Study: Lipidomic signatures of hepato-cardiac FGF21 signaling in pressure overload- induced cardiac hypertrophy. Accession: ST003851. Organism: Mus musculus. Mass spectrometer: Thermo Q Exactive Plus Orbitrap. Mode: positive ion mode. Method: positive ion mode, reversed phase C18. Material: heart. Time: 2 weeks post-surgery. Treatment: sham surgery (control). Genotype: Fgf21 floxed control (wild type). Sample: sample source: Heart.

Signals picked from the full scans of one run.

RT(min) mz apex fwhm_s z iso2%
7.70 808.5831 9.0e7 11 1 16
7.70 818.6040 3.3e7 11 1 13
7.70 1464.0402 2.4e6 9 1 47
7.72 748.5238 4.3e8 9 1 8
7.72 766.5732 7.2e7 12 1 12
7.72 1496.0453 1.3e7 9 1 30
7.72 692.5588 2.7e6 13 1 9
7.82 746.5712 7.2e6 25 - -
7.85 778.5379 2.7e7 10 1 11
7.87 742.5392 1.5e7 10 1 10
7.92 774.5409 1.5e8 10 1 10
7.92 796.5834 2.6e7 11 1 12
7.92 804.5885 5.4e6 13 1 10
7.92 811.6028 4.3e6 16 1 5
7.92 747.5746 2.9e6 26 - -
8.02 822.5998 4.7e6 13 1 15
8.10 750.5437 1.4e7 11 1 11
8.15 742.5756 1.6e7 15 1 11
8.15 768.5901 1.5e7 17 1 11
8.21 766.5394 7.9e6 19 1 -
8.25 804.5902 7.5e6 10 1 10
8.27 794.6050 2.6e7 11 1 12
8.27 772.5851 2.0e7 11 1 11
8.29 856.5788 3.8e6 29 1 13
8.29 776.5598 3.1e6 10 1 11
8.34 724.5280 4.1e7 10 1 11
8.34 810.6014 1.6e7 9 1 15
8.34 820.6225 2.2e6 8 1 15
8.39 834.5955 3.3e9 12 1 11
8.39 208.7731 4.3e6 5 - -
8.40 731.6067 8.8e7 12 1 10
8.40 184.0728 1.1e7 16 1 -
8.40 837.5885 5.6e6 10 1 -
8.45 744.5896 3.7e7 15 1 11
8.47 754.5372 3.0e6 10 1 -
8.48 793.5572 4.0e6 11 1 -
8.51 750.5425 3.6e7 11 1 11
8.51 860.6128 1.8e7 11 1 15
8.54 762.5426 3.7e6 12 1 12
8.57 734.5663 4.3e8 12 1 12
8.58 1468.1289 8.2e6 10 1 44
8.64 756.5509 2.1e6 11 1 -
8.65 770.6044 3.6e6 14 1 11
8.67 682.5411 1.4e7 9 1 10
8.67 184.0731 2.9e6 7 - -
8.68 777.5605 2.4e6 12 1 -
8.73 776.5570 5.0e6 12 - -
8.73 1494.1445 3.5e6 13 1 30
8.81 700.5280 1.1e7 10 1 8
8.83 834.5987 7.3e7 18 - -
8.83 757.6242 1.9e7 16 1 2
8.83 782.5650 4.5e6 16 1 8
8.86 760.5813 5.3e8 19 1 11
8.89 752.5602 3.8e6 12 1 13
8.91 762.5424 1.1e7 11 1 14
8.95 794.6037 2.9e6 10 - -
8.95 538.5188 2.8e6 8 1 6
8.98 184.0730 4.4e6 15 - -
9.01 726.5431 4.2e6 13 1 14
9.11 792.5521 1.3e9 12 1 12
9.11 810.5975 1.1e9 12 1 14
9.11 651.5343 7.8e6 12 1 11
9.11 184.0730 5.5e6 7 1 -
9.12 879.6573 2.5e6 15 1 29
9.18 818.5668 2.0e7 9 1 15
9.21 836.6123 2.7e8 11 1 15
9.21 702.5433 2.4e6 9 1 -
9.23 750.5436 7.3e6 13 1 10
9.28 848.6138 7.3e6 16 1 14
9.32 834.5821 5.6e6 8 1 -
9.32 770.6063 2.1e6 23 1 15
9.33 658.5406 2.0e6 10 1 10
9.40 733.6222 3.1e6 12 1 11
9.44 184.0731 2.0e6 8 - -
9.47 818.6042 3.9e7 13 1 14
9.50 786.5953 4.6e8 13 1 11
9.52 184.0730 2.4e6 6 - -
9.55 718.5383 6.7e6 14 1 8
9.55 808.5810 4.8e6 17 1 -
9.57 680.4806 1.5e7 10 1 9
9.57 684.5561 3.3e6 10 1 9
9.59 750.5586 1.0e8 10 1 12
9.59 764.5744 5.7e7 10 1 13
9.59 663.4545 5.3e7 10 1 10
9.59 722.5274 1.7e7 10 1 11
9.59 736.5430 7.2e6 10 1 15
9.59 778.5909 4.3e6 10 1 11
9.59 721.5066 2.4e6 8 1 -
9.61 708.5123 2.6e7 10 1 10
9.61 813.6189 5.5e6 20 1 6
9.61 707.4915 2.5e6 8 - -
9.77 768.5518 3.0e8 9 1 9
9.77 848.6151 4.5e7 13 1 15
9.77 627.5346 2.9e6 9 1 9
9.78 745.6227 3.1e7 9 1 10
9.85 718.5753 9.6e6 16 1 8
9.85 790.5346 2.0e6 20 - -
9.88 794.5682 2.7e7 10 1 12
9.96 634.5414 1.8e7 9 1 9
9.96 748.5859 5.3e6 18 1 9
9.98 639.4959 4.5e6 8 1 9
9.98 662.5719 2.0e6 8 1 8
10.05 820.6199 1.8e7 22 1 13
10.13 774.6033 6.0e6 24 1 -
10.15 862.6308 5.6e6 16 1 16
10.20 744.5895 1.2e7 17 1 -
10.22 744.5548 4.9e7 11 1 11
10.24 836.6136 7.9e7 14 1 16
10.24 771.6396 7.0e6 12 1 9
10.26 752.5590 3.5e6 10 1 12
10.28 776.5533 3.9e8 11 1 11
10.28 812.6150 3.9e7 13 1 12
10.30 720.5910 3.9e7 16 1 9
10.30 794.6034 6.7e6 14 1 12
10.36 802.5732 7.4e6 10 1 13
10.42 798.5399 2.2e6 31 1 -
10.44 806.5688 9.9e6 13 1 13
10.55 824.6161 3.9e6 17 1 13
10.59 746.6066 8.9e6 35 1 11
10.59 658.5416 7.3e6 9 1 9
10.59 686.5723 2.1e6 9 1 9
10.61 663.4964 3.1e6 8 1 8
10.81 778.5741 1.4e7 14 1 12
10.86 684.5573 5.0e6 12 1 10
10.91 794.5670 2.1e7 12 1 14
10.91 796.6212 5.3e6 20 1 12
10.95 702.5439 3.0e6 12 1 9
10.98 770.5703 2.7e6 11 1 10
11.03 800.6160 3.5e6 18 1 13
11.13 752.5594 2.3e7 12 1 10
11.18 838.6313 9.5e6 15 1 15
11.23 862.6311 8.9e6 14 1 15
11.26 759.6333 8.6e7 13 1 10
11.27 778.5731 1.4e7 14 1 12
11.27 785.6515 2.1e6 13 1 13
11.32 781.6179 4.3e6 19 1 -
11.41 772.6205 1.4e7 22 1 13
11.48 762.5982 3.4e7 19 1 9
11.49 784.5821 2.1e6 14 1 -
11.68 728.5598 1.1e7 14 1 10
11.69 754.5752 3.6e6 13 1 11
11.71 811.6668 1.0e7 14 1 13
11.78 846.6686 2.1e6 22 1 13
11.79 785.6555 1.2e7 12 1 6
11.81 788.6108 1.1e8 21 1 11
11.81 780.5919 3.0e6 12 1 11
11.82 810.5970 5.0e6 29 1 10
11.93 796.5834 2.3e6 13 1 13
11.94 566.5506 6.8e6 10 1 7
11.94 548.5400 4.0e6 11 1 7
12.02 820.5847 2.1e6 13 1 -
12.14 615.4966 3.3e6 9 1 8
12.14 610.5416 3.2e6 10 1 7
12.23 730.5755 3.6e6 16 1 11
12.30 814.6314 6.1e6 22 1 13
12.45 636.5572 7.1e6 10 1 9
12.45 641.5119 4.7e6 10 1 9
12.48 592.5669 9.1e6 11 1 9
12.48 574.5561 5.1e6 11 1 8
12.48 614.5487 2.8e6 11 1 8
12.63 746.5705 5.1e6 17 1 11
13.05 773.6529 1.9e7 12 1 12
13.16 848.6519 5.6e6 9 1 16
13.16 802.6323 4.0e6 13 1 11
13.16 830.6050 3.6e6 7 1 15
13.16 874.6675 2.7e6 9 1 15
13.16 652.6715 2.3e6 14 1 10
13.19 804.5858 7.5e7 7 1 14
13.19 799.6695 2.0e7 7 1 6
13.19 780.5904 6.1e6 7 1 13
13.19 834.5998 2.5e6 31 1 -
13.19 772.6217 2.2e6 9 1 -
13.23 580.5662 7.8e6 11 - -
13.26 748.6220 1.6e7 13 1 11
13.26 686.5725 1.1e7 6 1 -
13.30 704.5592 2.6e6 6 - -
13.33 774.6372 1.2e7 13 1 11
13.33 606.5825 6.6e6 6 1 -
13.33 730.5752 5.5e6 8 1 -
13.33 807.6092 3.6e6 11 1 -
13.33 588.5716 3.3e6 6 - -
13.33 782.6041 3.3e6 8 1 -
13.37 824.6513 4.3e6 8 1 -
13.37 850.6677 2.1e6 8 1 15
13.40 813.6794 1.7e8 8 1 14
13.40 780.5906 7.6e6 6 1 -
13.40 758.2222 2.2e6 8 1 45
13.40 835.6647 2.1e6 15 1 13
13.44 787.6632 2.5e8 8 1 8
13.44 612.5556 3.0e6 8 - -
13.47 662.5721 4.3e7 8 - -
13.47 800.6515 9.3e6 8 1 11
13.47 790.6320 8.8e6 8 1 14
13.47 809.6497 3.2e6 8 1 11
13.47 341.3041 2.9e6 8 - -
13.47 732.5903 2.8e6 8 1 -
13.51 816.6462 3.0e7 8 1 13
13.51 756.5905 7.1e6 8 1 -
13.51 782.6067 4.0e6 8 1 -
13.51 688.5874 2.6e6 10 - -
13.58 594.5820 6.0e7 8 1 -
13.58 576.5713 3.6e7 8 1 -
13.61 774.6009 7.0e6 6 1 -
13.61 638.5722 6.6e6 10 1 -
13.61 758.6059 3.9e6 8 1 -
13.61 665.5910 3.1e6 8 - -
13.65 784.6664 2.5e6 6 - -
13.68 620.5982 3.0e7 8 1 10
13.68 602.5876 1.6e7 8 1 -
13.68 789.6841 6.1e6 6 1 12
13.68 707.7031 4.3e6 10 1 -
13.68 721.7185 3.3e6 10 - -
13.68 678.6511 2.8e6 10 1 -
13.68 816.7027 2.7e6 8 - -
13.68 642.5797 2.6e6 10 - -
13.74 664.5880 2.0e6 5 - -
13.75 801.6792 5.7e7 6 1 12
13.75 823.6656 3.3e6 7 1 11
13.88 608.5985 1.3e7 6 1 -
13.88 680.5832 9.7e6 6 1 -
13.88 590.5876 7.7e6 6 - -
13.88 722.6298 3.9e6 6 1 -
13.91 706.5988 3.8e6 6 1 -
13.95 647.4589 3.0e7 6 1 11
13.95 776.6531 3.9e6 12 1 12
13.95 802.6692 2.9e6 13 1 14
13.98 634.6143 1.0e7 6 1 9
13.98 750.5592 9.2e6 54 1 12
13.98 764.5745 5.5e6 55 1 14
13.98 616.6033 5.3e6 6 1 -
13.98 663.4540 2.3e6 59 1 11
14.05 815.6943 8.1e7 7 1 12
14.05 744.5936 1.0e7 4 1 -
14.05 727.5670 6.6e6 4 1 13
14.05 837.6811 4.3e6 8 1 13
14.05 772.6241 2.8e6 4 1 -
14.05 786.6397 2.7e6 4 1 -
14.12 648.6294 1.8e7 4 1 11
14.12 630.6181 9.0e6 4 1 -
14.12 735.7339 2.8e6 4 1 -
14.16 622.6136 6.0e7 4 1 10
14.16 604.6033 3.3e7 4 1 9
14.16 709.7186 1.1e7 4 1 -
14.16 723.7340 7.2e6 6 1 -
14.16 644.5951 4.9e6 6 1 -
14.16 680.6667 4.7e6 6 1 -
14.16 681.6867 2.8e6 6 - -
14.24 648.6301 1.0e7 5 1 -
14.24 630.6192 5.1e6 5 1 -
14.28 656.5832 2.5e6 5 1 -
14.32 682.5992 5.8e6 5 1 11
14.32 824.6557 2.9e6 5 1 18
14.32 724.6457 2.5e6 5 1 18
14.33 708.6149 5.8e6 5 1 -
14.33 750.6612 2.6e6 5 1 -
14.33 829.7160 2.1e6 7 1 13
14.36 734.6303 2.0e6 4 1 -
14.41 636.6296 1.9e7 6 1 11
14.41 618.6190 1.1e7 5 1 -
14.41 658.6109 2.6e6 5 1 -
14.41 737.7498 2.5e6 6 1 -
14.43 723.7343 3.6e6 6 1 -
14.44 814.6693 2.0e7 5 1 17
14.65 650.6438 4.2e7 6 1 -
14.65 632.6347 2.1e7 6 1 -
14.65 737.7493 7.8e6 6 - -
14.68 649.5095 6.7e6 8 1 -
14.68 699.5954 2.8e6 8 1 8
14.68 695.5032 2.4e6 8 1 -
14.72 710.6291 3.3e6 8 1 -
14.72 736.6447 2.5e6 6 1 -
14.79 812.6484 7.4e8 6 1 18
14.79 795.6279 3.8e8 6 1 16
14.79 197.0805 6.5e7 6 - -
14.79 840.6843 2.6e7 6 1 17
14.79 855.6852 1.1e7 6 1 -
14.79 645.4873 9.5e6 6 1 -
14.79 854.6829 8.9e6 6 - -
14.79 399.2520 8.9e6 6 - -
14.79 896.7476 7.4e6 6 1 -
14.79 882.7321 7.1e6 6 1 -
14.79 853.6803 6.8e6 6 - -
14.79 840.6675 6.5e6 6 1 -
14.79 671.5026 5.2e6 6 1 -
14.79 1464.9874 5.0e6 8 1 -
14.79 868.7162 4.5e6 6 1 22
14.79 597.4876 4.1e6 10 1 -
14.79 1447.9607 3.0e6 8 1 -
14.79 826.6685 2.2e6 8 - -
14.82 854.7006 3.9e7 6 1 19
14.82 839.6643 7.6e6 6 - -
14.85 647.5032 7.9e7 8 1 11
14.85 1497.9764 1.3e7 8 1 18
14.85 1041.7714 1.2e7 12 - -
14.85 990.7529 4.2e6 8 1 -
14.92 623.5029 6.7e6 8 1 -
14.92 1491.0026 5.8e6 8 1 -
14.92 1473.9744 3.6e6 11 1 -
14.96 1440.9883 6.0e6 8 1 39
14.96 573.4874 5.5e6 8 1 -
14.96 1423.9615 3.5e6 6 1 41
14.96 1008.8010 2.3e6 8 1 -
14.99 599.5028 2.5e8 11 1 -
14.99 1467.0033 1.1e8 8 1 43
14.99 1449.9772 7.5e7 8 1 43
14.99 966.7524 1.6e7 8 1 -
14.99 1016.7679 1.0e7 8 1 -
14.99 1042.7831 1.0e7 11 1 -
14.99 602.5099 3.0e6 6 - -
14.99 890.7218 2.5e6 11 1 -
14.99 966.7286 2.4e6 8 - -
14.99 337.2724 2.0e6 11 1 -
15.03 940.7369 1.3e7 8 - -
15.03 916.7373 9.4e6 11 1 20
15.06 942.7524 3.8e7 6 1 -
15.06 625.5181 1.2e7 8 1 -
15.06 1493.0171 1.0e7 11 1 -
15.06 1475.9906 7.3e6 11 1 -
15.06 984.8006 5.9e6 6 1 -
15.06 942.7316 5.7e6 6 1 -
15.06 1012.8300 5.0e6 6 1 -
15.06 649.5192 4.1e6 13 - -
15.06 1026.8459 2.1e6 8 - -
15.10 992.7620 1.4e8 8 1 -
15.10 1034.8156 1.5e7 8 1 -
15.10 1062.8461 1.0e7 8 1 -
15.10 1020.7980 7.8e6 8 1 -
15.10 1076.8621 6.3e6 13 1 -
15.10 764.6754 4.1e6 8 1 -
15.10 1048.8301 2.2e6 13 - -
15.13 1018.7842 7.3e6 6 1 -
15.13 790.6915 3.3e6 9 1 -
15.13 992.7452 2.2e6 8 1 -
15.17 816.7069 9.1e6 8 1 14
15.17 866.7224 3.6e6 21 1 -
15.17 858.7539 2.0e6 6 1 24
15.20 1443.0041 3.9e6 8 1 38
15.20 840.7070 2.9e6 8 1 -
15.20 1425.9771 2.4e6 8 1 46
15.20 575.5028 2.3e6 11 1 -
15.20 1002.8462 2.3e6 15 - -
15.20 954.7536 2.1e6 6 1 -
15.24 601.5173 7.1e7 8 1 8
15.24 968.7683 6.8e7 8 1 -
15.24 1469.0192 6.4e7 8 1 41
15.24 994.7836 6.3e7 8 1 29
15.24 918.7531 4.2e7 15 1 -
15.24 1451.9928 4.1e7 8 1 39
15.24 627.5340 1.4e7 10 1 9
15.24 842.7228 1.3e7 8 1 17
15.24 994.7610 9.0e6 8 1 -
15.24 1010.8160 7.5e6 8 1 -
15.24 1036.8322 7.0e6 6 1 -
15.24 918.7328 6.3e6 15 1 -
15.24 960.8007 6.3e6 8 1 -
15.24 969.7492 6.0e6 8 - -
15.24 1064.8593 4.9e6 13 1 -
15.24 1044.7996 3.4e6 6 1 -
15.24 1022.8123 3.4e6 15 1 -
15.24 1078.8747 3.0e6 15 1 -
15.24 1052.8625 2.7e6 8 1 -
15.27 892.7379 4.0e7 8 1 15
15.27 868.7384 3.3e7 8 1 17
15.27 942.7533 2.7e7 6 1 33
15.27 1478.0067 8.3e6 8 1 43
15.27 1495.0334 8.1e6 8 1 30
15.27 892.7189 6.7e6 8 1 -
15.27 934.7849 5.3e6 8 1 -
15.27 942.7312 4.9e6 6 1 -
15.27 910.7850 4.6e6 8 1 -
15.27 976.8309 2.1e6 8 1 52
15.27 952.8308 2.1e6 6 1 -
15.31 894.7519 1.3e8 6 1 15
15.31 945.7509 1.9e7 8 1 -
15.31 936.8008 1.4e7 8 1 22
15.31 964.8300 1.2e7 6 1 23
15.31 978.8460 6.0e6 8 1 27
15.31 1020.7999 4.0e6 12 - -
15.31 964.8079 2.0e6 12 - -
15.34 944.7660 4.2e8 8 1 3
15.34 1014.8462 2.8e7 8 1 -
15.34 986.8152 2.5e7 8 1 -
15.34 1028.8621 1.3e7 8 1 -
15.34 973.8021 8.5e6 8 - -
15.34 986.7908 4.3e6 8 1 -
15.34 1000.8304 4.0e6 8 1 -
15.38 968.7647 1.7e8 6 1 5
15.38 880.7170 6.0e7 6 1 21
15.38 994.7837 4.2e7 8 1 -
15.38 1010.8156 1.0e7 6 1 -
15.38 1038.8467 8.5e6 8 1 -
15.38 1052.8628 5.5e6 6 1 -
15.38 994.7597 5.2e6 8 1 -
15.38 1036.8317 2.3e6 6 1 40
15.41 863.6913 3.0e7 6 - -
15.41 968.7473 9.1e6 8 1 -
15.41 766.6917 2.6e6 6 - -
15.44 601.5188 4.8e7 8 1 8
15.44 1471.0342 2.1e7 8 1 40
15.44 1454.0079 1.3e7 8 1 39
